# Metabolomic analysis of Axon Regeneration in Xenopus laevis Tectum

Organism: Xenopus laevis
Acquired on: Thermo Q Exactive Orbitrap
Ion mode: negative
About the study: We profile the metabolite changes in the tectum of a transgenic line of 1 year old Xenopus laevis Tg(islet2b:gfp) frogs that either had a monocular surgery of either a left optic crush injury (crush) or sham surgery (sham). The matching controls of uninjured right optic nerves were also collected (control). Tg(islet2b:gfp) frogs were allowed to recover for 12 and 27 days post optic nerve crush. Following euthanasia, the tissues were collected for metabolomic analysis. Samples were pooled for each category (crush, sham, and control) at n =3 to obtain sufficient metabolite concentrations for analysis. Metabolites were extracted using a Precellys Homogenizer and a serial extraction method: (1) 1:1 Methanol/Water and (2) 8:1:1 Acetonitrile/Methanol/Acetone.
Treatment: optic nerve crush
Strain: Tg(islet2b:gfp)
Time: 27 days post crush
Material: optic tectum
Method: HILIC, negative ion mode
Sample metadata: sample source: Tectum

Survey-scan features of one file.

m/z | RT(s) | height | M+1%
240.9287 | 402 | 3.6e3 | -
332.9222 | 402 | 3.5e3 | -
182.8961 | 402 | 3.5e3 | -
228.9028 | 402 | 3.4e3 | -
257.9192 | 402 | 3.0e3 | -
235.0837 | 402 | 3.0e3 | -
158.9903 | 402 | 2.9e3 | -
179.9022 | 402 | 2.9e3 | -
150.9407 | 402 | 2.7e3 | -
256.0496 | 402 | 2.5e3 | -
272.9319 | 402 | 2.5e3 | -
107.9927 | 402 | 2.3e3 | -
217.0296 | 402 | 2.2e3 | -
184.8859 | 402 | 2.1e3 | -
247.8903 | 402 | 2.1e3 | -
114.9888 | 402 | 2.1e3 | -
157.0110 | 402 | 2.1e3 | -
296.8906 | 402 | 2.1e3 | -
155.8733 | 402 | 2.1e3 | -
225.0614 | 402 | 1.9e3 | -
118.9297 | 402 | 1.8e3 | -
119.9459 | 402 | 1.8e3 | -
136.9088 | 402 | 1.7e3 | -
384.8625 | 402 | 1.7e3 | -
330.9640 | 402 | 1.6e3 | -
298.8876 | 402 | 1.5e3 | -
163.8388 | 402 | 1.4e3 | -
119.0339 | 402 | 1.3e3 | -
286.0813 | 405 | 2.3e3 | -
242.9436 | 405 | 1.4e3 | -
160.8411 | 407 | 1.9e4 | -
87.7208 | 408 | 1.6e3 | -
87.7182 | 410 | 1.4e3 | -
789.4713 | 411 | 1.9e3 | -
190.9278 | 414 | 1.4e4 | -
102.9556 | 414 | 1.0e4 | -
134.8638 | 414 | 9.5e3 | -
104.9526 | 414 | 5.0e3 | -
254.9058 | 414 | 2.2e3 | -
87.7181 | 414 | 1.3e3 | -
